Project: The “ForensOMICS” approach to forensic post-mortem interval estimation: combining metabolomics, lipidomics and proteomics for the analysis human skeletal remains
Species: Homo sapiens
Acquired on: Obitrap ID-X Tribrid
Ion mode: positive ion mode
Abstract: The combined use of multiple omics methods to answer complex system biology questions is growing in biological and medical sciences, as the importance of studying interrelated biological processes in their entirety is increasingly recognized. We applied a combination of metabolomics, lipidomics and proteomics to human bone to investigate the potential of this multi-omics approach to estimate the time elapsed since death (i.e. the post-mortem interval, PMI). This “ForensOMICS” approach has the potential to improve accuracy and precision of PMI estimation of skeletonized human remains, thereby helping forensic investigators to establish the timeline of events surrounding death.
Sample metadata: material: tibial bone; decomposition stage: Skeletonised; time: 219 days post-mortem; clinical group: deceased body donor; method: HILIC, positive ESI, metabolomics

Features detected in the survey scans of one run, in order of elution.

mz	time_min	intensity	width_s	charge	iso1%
180.1490	7.81	3.4e4	5	-	-
865.5937	7.81	3.2e4	14	-	-
213.1421	7.81	3.1e4	7	-	-
713.0652	7.82	6.6e4	6	-	-
338.0494	7.82	5.4e4	6	-	-
715.0625	7.82	4.1e4	7	-	-
711.0681	7.82	4.0e4	6	-	-
290.0016	7.82	3.6e4	8	-	-
336.0524	7.82	3.3e4	5	-	-
393.0502	7.82	3.2e4	3	-	-
144.1014	7.82	3.1e4	27	-	-
709.0717	7.82	3.1e4	5	-	-
444.0559	7.82	3.1e4	6	-	-
287.0433	7.83	2.9e4	6	-	-
285.0462	7.85	5.4e4	6	-	-
340.0467	7.85	5.1e4	6	-	-
717.0591	7.85	3.5e4	5	-	-
343.0051	7.85	3.2e4	7	-	-
283.0491	7.85	2.9e4	6	-	-
136.0501	7.86	2.9e4	6	-	-
150.1120	7.87	1.4e5	11	-	-
553.7237	7.91	3.3e4	4	-	-
229.1541	7.91	2.9e4	6	-	-
708.5098	7.92	4.4e4	7	1	66
159.1236	7.96	9.3e4	6	-	-
112.8953	7.96	6.5e4	13	-	-
306.8912	7.96	4.7e4	7	-	-
157.1079	7.96	3.9e4	8	-	-
138.9731	7.96	2.7e4	12	-	-
141.9581	7.97	2.0e5	4	-	-
182.9846	7.97	1.1e5	4	-	-
691.9572	7.97	8.8e4	10	1	40
735.9837	7.97	8.1e4	11	2	75
604.4071	7.97	6.3e4	3	-	-
626.4204	7.97	6.2e4	3	-	-
699.9541	7.97	6.1e4	2	-	-
559.8788	7.97	5.7e4	4	-	-
802.5239	7.97	5.1e4	12	-	-
549.0613	7.97	5.0e4	5	-	-
159.9687	7.97	4.7e4	5	-	-
741.9217	7.97	4.4e4	5	-	-
633.9154	7.97	4.4e4	10	2	82
145.9539	7.97	3.9e4	7	-	-
665.7944	7.97	3.2e4	3	-	-
752.8874	7.97	3.0e4	10	-	-
113.9633	7.97	2.9e4	12	-	-
203.0804	7.97	2.9e4	25	-	-
132.1015	7.99	2.0e5	5	-	-
166.0857	7.99	1.7e5	6	-	-
585.2868	7.99	1.1e5	12	-	-
120.0804	7.99	1.0e5	5	-	-
702.4220	7.99	8.8e4	11	2	79
577.3658	7.99	7.7e4	2	-	-
670.4461	7.99	7.3e4	10	-	-
725.4360	7.99	6.7e4	2	-	-
636.8846	7.99	6.2e4	10	-	-
732.4325	7.99	6.0e4	9	-	-
710.4183	7.99	5.4e4	9	-	-
589.8896	7.99	4.6e4	12	-	-
780.0097	7.99	4.4e4	16	2	124
846.0488	7.99	4.4e4	5	2	57
969.6460	7.99	4.3e4	10	-	-
824.0355	7.99	4.2e4	10	-	-
881.5935	7.99	4.0e4	8	-	-
515.8530	7.99	4.0e4	5	-	-
178.0857	7.99	3.9e4	9	-	-
793.5418	7.99	3.7e4	11	-	-
754.4447	7.99	3.3e4	10	-	-
697.8949	7.99	3.2e4	11	-	-
774.3990	7.99	3.1e4	12	-	-
769.4629	7.99	3.0e4	11	-	-
241.9973	8.00	3.0e4	4	-	-
270.8544	8.01	4.6e4	10	-	-
537.8659	8.02	4.2e4	12	-	-
670.9470	8.02	3.7e4	13	-	-
582.3941	8.02	3.5e4	13	-	-
647.9313	8.03	8.1e4	13	-	-
746.4485	8.03	6.6e4	10	-	-
603.9053	8.03	6.2e4	12	-	-
790.4743	8.03	4.9e4	10	-	-
673.3388	8.03	4.7e4	11	-	-
611.9024	8.03	4.4e4	12	-	-
622.3664	8.03	4.4e4	10	-	-
688.4061	8.03	4.2e4	10	1	50
570.8455	8.03	3.5e4	8	-	-
835.0017	8.03	3.1e4	10	-	-
743.9809	8.03	2.8e4	14	-	-
497.2349	8.04	1.9e5	13	-	-
680.4086	8.04	1.2e5	9	-	-
768.4609	8.04	7.3e4	9	-	-
724.9369	8.04	6.9e4	7	-	-
188.0700	8.04	6.6e4	4	-	-
802.0223	8.04	4.0e4	13	-	-
637.3851	8.04	3.6e4	10	-	-
158.1171	8.04	3.4e4	10	-	-
805.4172	8.04	2.8e4	13	-	-
664.3334	8.04	2.8e4	10	-	-
292.8445	8.06	1.2e5	7	-	-
442.7953	8.06	1.1e5	8	-	-
669.9445	8.06	8.3e4	11	-	-
592.3567	8.06	6.3e4	6	2	88
397.8133	8.06	4.9e4	9	-	-
124.9222	8.06	4.9e4	8	-	-
600.3540	8.06	3.9e4	10	-	-
626.6909	8.06	3.5e4	6	-	-
205.0965	8.06	3.3e4	5	-	-
567.8763	8.06	3.2e4	12	-	-
374.8083	8.06	2.8e4	6	-	-
365.1570	8.07	2.2e5	13	-	-
542.7299	8.07	1.4e5	6	-	-
321.1301	8.07	1.4e5	10	1	15
541.2608	8.07	1.2e5	13	1	27
458.7693	8.07	1.1e5	6	-	-
233.0779	8.07	9.6e4	10	-	-
128.0814	8.07	9.3e4	7	-	-
190.9114	8.07	9.2e4	10	-	-
724.4349	8.07	8.5e4	10	-	-
629.3128	8.07	8.3e4	11	1	35
354.8159	8.07	8.2e4	9	-	-
614.3697	8.07	8.1e4	9	2	57
544.7281	8.07	7.6e4	5	-	-
658.3960	8.07	7.5e4	10	2	91
680.9104	8.07	6.9e4	8	-	-
694.6783	8.07	6.4e4	6	-	-
768.9628	8.07	5.9e4	10	-	-
648.4331	8.07	5.6e4	11	-	-
757.9962	8.07	5.4e4	14	2	103
812.4868	8.07	5.0e4	11	-	-
594.7431	8.07	4.9e4	8	-	-
454.2123	8.07	4.9e4	11	-	-
710.6519	8.07	4.8e4	5	-	-
721.9684	8.07	4.8e4	3	2	56
746.9498	8.07	4.7e4	8	-	-
790.9756	8.07	4.7e4	7	2	90
834.5008	8.07	4.6e4	11	-	-
644.3802	8.07	4.5e4	5	2	63
460.7676	8.07	4.5e4	6	-	-
688.9079	8.07	4.5e4	5	-	-
655.9287	8.07	4.3e4	14	2	63
570.3435	8.07	4.3e4	5	-	-
481.7743	8.07	4.3e4	8	-	-
410.1863	8.07	4.3e4	10	-	-
752.3856	8.07	4.2e4	10	-	-
498.2384	8.07	4.1e4	15	-	-
677.9416	8.07	3.9e4	12	-	-
146.1113	8.07	3.9e4	10	-	-
794.6129	8.07	3.8e4	5	-	-
183.0525	8.07	3.7e4	7	-	-
717.3652	8.07	3.7e4	11	-	-
622.8689	8.07	3.7e4	9	-	-
703.4238	8.07	3.7e4	10	-	-
761.3908	8.07	3.5e4	10	-	-
612.7157	8.07	3.5e4	6	-	-
837.5674	8.07	3.4e4	12	-	-
696.6769	8.07	3.4e4	6	-	-
730.3730	8.07	3.3e4	9	-	-
864.5981	8.07	3.3e4	5	-	-
272.8504	8.07	3.3e4	11	-	-
667.3960	8.07	3.1e4	4	-	-
649.6958	8.07	3.1e4	4	-	-
459.3072	8.07	2.8e4	12	-	-
732.9342	8.07	2.8e4	9	-	-
846.6259	8.07	2.7e4	5	-	-
277.1040	8.07	1.1e5	11	-	-
666.3927	8.07	4.4e4	11	-	-
280.8176	8.08	4.6e4	8	-	-
824.5378	8.08	2.9e4	12	-	-
526.7560	8.09	1.5e5	7	-	-
208.8834	8.09	7.5e4	8	-	-
510.7821	8.09	7.5e4	8	-	-
358.8341	8.09	7.3e4	8	-	-
610.7171	8.09	6.6e4	6	-	-
528.7543	8.09	6.4e4	7	-	-
625.9182	8.09	5.6e4	13	1	58
678.7044	8.09	5.1e4	8	-	-
778.6392	8.09	4.8e4	6	-	-
356.8124	8.09	3.6e4	9	-	-
762.6656	8.09	3.6e4	7	-	-
862.5999	8.09	3.2e4	5	-	-
680.7029	8.09	3.1e4	4	-	-
342.8601	8.09	2.8e4	10	-	-
512.7805	8.09	2.8e4	8	-	-
315.8497	8.09	2.7e4	9	-	-
313.8516	8.10	1.5e5	10	-	-
636.3828	8.10	7.7e4	10	-	-
692.4590	8.10	7.4e4	5	-	-
276.8706	8.10	7.2e4	9	-	-
581.8918	8.10	7.1e4	7	1	31
713.9704	8.10	7.0e4	11	2	108
314.2065	8.10	5.8e4	3	-	-
426.8213	8.10	5.8e4	9	-	-
444.7935	8.10	4.9e4	7	-	-
578.3403	8.10	4.6e4	8	-	-
514.7402	8.10	4.4e4	9	-	-
336.8429	8.10	4.4e4	9	-	-
401.7902	8.10	4.3e4	10	-	-
232.8101	8.10	4.1e4	9	-	-
317.8285	8.10	3.8e4	11	-	-
465.8004	8.10	3.8e4	10	-	-
338.8419	8.10	3.6e4	12	-	-
548.3306	8.10	3.5e4	7	-	-
681.4103	8.10	3.5e4	8	-	-
648.9333	8.10	3.4e4	6	-	-
212.8417	8.10	3.4e4	10	-	-
700.4561	8.10	3.1e4	13	-	-
282.8151	8.10	2.8e4	9	-	-
516.7274	8.10	2.8e4	7	-	-
366.1604	8.11	2.8e4	12	-	-
264.8437	8.12	5.6e4	12	-	-
266.8412	8.12	2.7e4	12	-	-
258.8987	8.15	7.2e4	6	-	-
117.1382	8.16	1.5e5	35	-	-
479.3088	8.16	3.5e4	5	-	-
583.4086	8.16	3.3e4	6	-	-
540.4456	8.16	3.3e4	10	-	-
290.1161	8.16	3.1e4	10	-	-
172.0963	8.16	3.0e4	4	-	-
435.2231	8.18	8.2e4	5	1	29
651.4534	8.18	2.7e4	7	-	-
141.9581	8.19	2.1e5	3	-	-
173.4614	8.19	1.2e5	3	-	-
645.9659	8.19	1.1e5	8	-	-
247.1281	8.19	1.0e5	5	-	-
136.9938	8.19	6.8e4	14	-	-
643.9064	8.19	5.4e4	10	-	-
242.9247	8.19	5.4e4	7	-	-
905.6944	8.19	3.8e4	12	-	-
625.7275	8.19	3.6e4	5	3	63
131.0811	8.19	3.3e4	5	-	-
611.0518	8.19	3.2e4	6	3	78
212.1388	8.19	3.0e4	6	-	-
652.4101	8.21	9.9e4	13	-	-
858.0984	8.21	9.5e4	4	-	-
286.1753	8.21	9.1e4	5	-	-
125.9858	8.21	9.1e4	23	-	-
775.4824	8.21	7.0e4	7	-	-
816.6386	8.21	6.2e4	20	-	-
504.3370	8.21	5.4e4	11	-	-
555.3521	8.21	4.8e4	7	-	-
389.2572	8.21	4.1e4	11	-	-
964.7113	8.21	4.1e4	11	-	-
636.4440	8.21	4.0e4	6	-	-
858.5997	8.21	3.9e4	9	-	-
708.5097	8.21	3.8e4	9	-	-
597.0454	8.21	3.8e4	5	-	-
721.5052	8.21	3.7e4	5	-	-
697.4389	8.21	3.2e4	11	-	-
222.1118	8.21	3.1e4	13	-	-
800.5588	8.21	3.0e4	11	-	-
638.9711	8.21	2.9e4	16	-	-
554.3917	8.21	2.9e4	6	-	-
822.5719	8.21	2.9e4	10	-	-
126.0545	8.22	2.1e5	5	1	11
144.9817	8.22	1.9e5	29	-	-
792.0596	8.22	1.3e5	7	-	-
687.4306	8.22	1.0e5	15	1	37
770.5482	8.22	8.2e4	8	-	-
284.2060	8.22	6.9e4	15	-	-
327.2005	8.22	6.2e4	36	-	-
860.6645	8.22	6.1e4	14	1	65
792.5611	8.22	5.4e4	12	-	-
709.9454	8.22	5.0e4	16	-	-
477.3093	8.22	4.6e4	21	-	-
186.1231	8.22	4.4e4	6	-	-
242.1492	8.22	4.0e4	9	-	-
467.3004	8.22	3.8e4	5	-	-
469.3601	8.22	3.8e4	3	-	-
298.1850	8.22	3.7e4	6	-	-
583.0742	8.22	3.1e4	5	-	-
274.2733	8.22	3.0e4	7	-	-
609.3862	8.23	4.1e4	9	-	-
578.4124	8.23	3.3e4	15	-	-
170.1246	8.23	3.3e4	8	-	-
378.3574	8.23	3.2e4	8	-	-
539.3829	8.23	3.2e4	3	-	-
408.3679	8.23	2.9e4	8	-	-
196.1254	8.23	2.8e4	20	-	-
623.4510	8.24	1.7e5	8	-	-
711.5033	8.24	1.3e5	7	-	-
660.4832	8.24	1.1e5	13	-	-
813.5710	8.24	1.1e5	8	1	53
731.4568	8.24	7.8e4	6	2	75
835.5842	8.24	7.8e4	8	2	105
948.7173	8.24	6.9e4	15	-	-
857.5969	8.24	6.7e4	11	-	-
992.7429	8.24	5.6e4	4	-	-
728.5867	8.24	4.9e4	15	-	-
797.4958	8.24	4.4e4	11	-	-
640.5343	8.24	4.3e4	7	-	-
753.9711	8.24	4.2e4	7	-	-
902.1254	8.24	3.9e4	12	-	-
788.6072	8.24	3.5e4	9	-	-
651.4821	8.24	3.4e4	6	2	95
644.4073	8.24	3.3e4	5	-	-
607.4559	8.24	3.3e4	10	-	-
585.4428	8.24	3.2e4	6	-	-
466.4094	8.24	2.9e4	9	-	-
717.5220	8.24	2.8e4	6	-	-
328.2321	8.25	1.0e5	13	-	-
416.2849	8.25	7.6e4	26	-	-
690.4933	8.25	7.0e4	10	-	-
521.3348	8.25	5.5e4	5	-	-
684.5603	8.25	5.4e4	6	-	-
433.2830	8.25	5.2e4	11	-	-
202.1544	8.25	4.4e4	5	-	-
819.5092	8.25	4.3e4	7	-	-
778.5455	8.25	3.2e4	11	-	-
577.8679	8.25	3.1e4	6	-	-
879.6097	8.26	3.4e4	35	-	-
141.9828	8.27	6.9e4	4	-	-
345.1440	8.27	4.9e4	3	-	-
142.9907	8.27	2.8e4	5	-	-
665.4177	8.28	9.1e4	16	-	-
522.9999	8.28	8.0e4	10	-	-
740.4624	8.28	4.8e4	18	-	-
155.0811	8.28	4.4e4	6	-	-
599.8804	8.28	4.2e4	4	-	-
755.5294	8.29	1.0e5	14	-	-
594.4440	8.29	8.4e4	7	-	-
880.1126	8.29	6.2e4	4	-	-
533.7169	8.29	5.9e4	3	-	-
800.0573	8.29	5.3e4	10	-	-
479.3092	8.29	4.3e4	3	-	-
636.7781	8.29	3.9e4	7	-	-
621.7688	8.29	3.8e4	10	-	-
660.9842	8.29	3.3e4	12	-	-
592.3902	8.29	2.8e4	8	-	-
452.3940	8.29	2.8e4	11	-	-
592.4181	8.30	4.7e4	15	-	-
117.7252	8.31	1.3e5	6	-	-
524.7081	8.31	2.7e4	9	-	-
173.4588	8.32	1.5e5	3	-	-
118.4482	8.32	1.3e5	6	-	-
111.0912	8.32	9.5e4	176	-	-
646.4681	8.32	9.4e4	2	-	-
173.4625	8.32	8.5e4	6	-	-
346.2764	8.32	8.4e4	6	-	-
572.4306	8.32	8.2e4	6	-	-
563.7372	8.32	8.2e4	5	-	-
775.9854	8.32	7.3e4	2	-	-
482.4041	8.32	5.8e4	4	-	-
844.0843	8.32	5.7e4	3	-	-
876.6580	8.32	5.4e4	12	-	-
689.4903	8.33	1.7e5	6	-	-
608.3839	8.33	1.4e5	11	-	-
156.0417	8.33	1.2e5	6	-	-
117.7235	8.33	1.1e5	6	3	16
372.2590	8.33	1.0e5	12	-	-
643.4042	8.33	1.0e5	5	-	-
118.4504	8.33	9.6e4	7	-	-
552.3506	8.33	7.8e4	6	-	-
240.1798	8.33	7.5e4	8	-	-
512.4143	8.33	3.1e4	10	-	-
814.0729	8.34	9.5e4	16	-	-
460.3111	8.34	8.7e4	15	-	-
709.4440	8.34	8.5e4	5	-	-
756.0311	8.34	7.5e4	19	-	-
565.3602	8.34	4.7e4	13	-	-
422.3836	8.34	3.4e4	16	-	-
538.0099	8.35	4.7e4	6	-	-
263.0079	8.35	3.9e4	4	-	-
888.1086	8.35	2.8e4	5	-	-
118.0976	8.36	5.5e4	4	-	-
622.1026	8.36	3.8e4	12	-	-
552.4819	8.36	3.1e4	27	-	-
118.0930	8.37	1.6e5	7	-	-
726.5225	8.37	1.2e5	5	-	-
557.9138	8.37	1.1e5	6	-	-
118.0948	8.37	1.1e5	6	-	-
535.9008	8.37	1.0e5	3	-	-
904.6905	8.37	7.5e4	15	-	-
821.5682	8.37	7.3e4	13	-	-
423.2746	8.37	6.7e4	5	-	-
577.7428	8.37	6.4e4	7	-	-
611.3867	8.37	3.7e4	9	-	-
170.1246	8.37	3.6e4	3	-	-
553.7237	8.37	3.4e4	24	-	-
778.5456	8.37	3.4e4	15	-	-
412.2898	8.37	3.3e4	3	-	-
548.3628	8.37	3.3e4	13	-	-
596.5082	8.37	3.3e4	15	-	-
379.2486	8.37	2.9e4	7	-	-
118.1042	8.38	6.6e4	6	-	-
582.0360	8.38	6.0e4	2	-	-
288.9211	8.38	5.9e4	16	-	-
799.5553	8.38	5.7e4	14	-	-
508.6589	8.38	4.8e4	8	-	-
189.1228	8.39	6.8e4	3	-	-
215.1384	8.39	3.4e4	3	-	-
583.4080	8.39	2.8e4	2	-	-
666.4195	8.41	2.8e4	3	-	-
132.0763	8.42	7.7e4	4	-	-
223.1071	8.43	4.2e4	4	-	-
203.1384	8.43	3.6e4	5	-	-
229.1540	8.43	3.6e4	7	-	-
152.0562	8.43	3.0e4	4	-	-
306.8917	8.44	1.7e5	3	-	-
303.8828	8.44	7.8e4	3	-	-
308.8872	8.44	6.0e4	3	-	-
161.9691	8.44	5.2e4	6	-	-
